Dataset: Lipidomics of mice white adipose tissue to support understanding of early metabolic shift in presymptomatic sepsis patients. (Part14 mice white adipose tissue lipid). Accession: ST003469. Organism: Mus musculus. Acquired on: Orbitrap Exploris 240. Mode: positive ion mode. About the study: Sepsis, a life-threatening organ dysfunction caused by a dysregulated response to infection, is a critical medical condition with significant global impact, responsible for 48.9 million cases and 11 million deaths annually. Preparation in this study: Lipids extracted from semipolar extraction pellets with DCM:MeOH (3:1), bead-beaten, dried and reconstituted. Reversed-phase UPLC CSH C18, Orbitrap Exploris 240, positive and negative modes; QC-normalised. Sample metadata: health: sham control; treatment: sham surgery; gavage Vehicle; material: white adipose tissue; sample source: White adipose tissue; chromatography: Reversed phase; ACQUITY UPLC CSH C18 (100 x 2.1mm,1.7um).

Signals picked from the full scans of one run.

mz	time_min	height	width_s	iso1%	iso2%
643.210	2.94	2.0e6	6	48	-
653.120	2.94	2.0e6	6	-	-
375.096	2.94	1.8e6	3	-	-
577.125	2.94	1.7e6	5	-	-
268.978	2.94	1.5e6	4	-	-
456.368	2.99	1.5e6	3	27	-
512.432	2.99	1.4e6	4	-	-
477.355	2.99	1.0e6	4	-	-
500.431	2.99	8.1e5	2	-	-
224.128	2.99	7.7e5	10	14	-
461.324	2.99	7.5e5	4	-	-
484.401	2.99	7.3e5	2	-	-
544.421	2.99	7.3e5	3	-	-
435.346	3.00	1.2e6	4	24	-
377.305	3.00	1.1e6	5	26	-
379.321	3.00	1.1e6	8	-	-
312.363	3.00	1.0e6	5	-	-
456.404	3.00	7.3e5	3	-	-
747.592	3.01	5.1e6	3	44	11
516.389	3.01	2.3e6	5	29	-
433.329	3.01	2.2e6	4	25	-
500.359	3.01	1.2e6	5	34	-
227.201	3.01	1.1e6	4	-	-
521.345	3.01	8.0e5	6	-	-
411.347	3.01	7.5e5	4	-	-
588.418	3.03	2.0e6	5	41	-
201.112	3.03	1.7e6	5	-	-
443.268	3.03	1.4e6	5	26	-
763.566	3.03	1.4e6	3	53	-
209.190	3.03	1.0e6	5	-	-
745.576	3.03	7.5e5	4	-	-
515.329	3.04	2.8e6	3	30	-
548.371	3.04	1.5e6	4	30	-
500.395	3.04	1.4e6	5	30	-
214.918	3.04	1.3e6	3	-	-
401.303	3.04	7.4e5	7	32	-
371.240	3.04	7.2e5	5	-	-
211.206	3.05	1.7e6	5	14	-
396.347	3.05	8.2e5	4	32	-
419.313	3.06	1.7e6	3	20	-
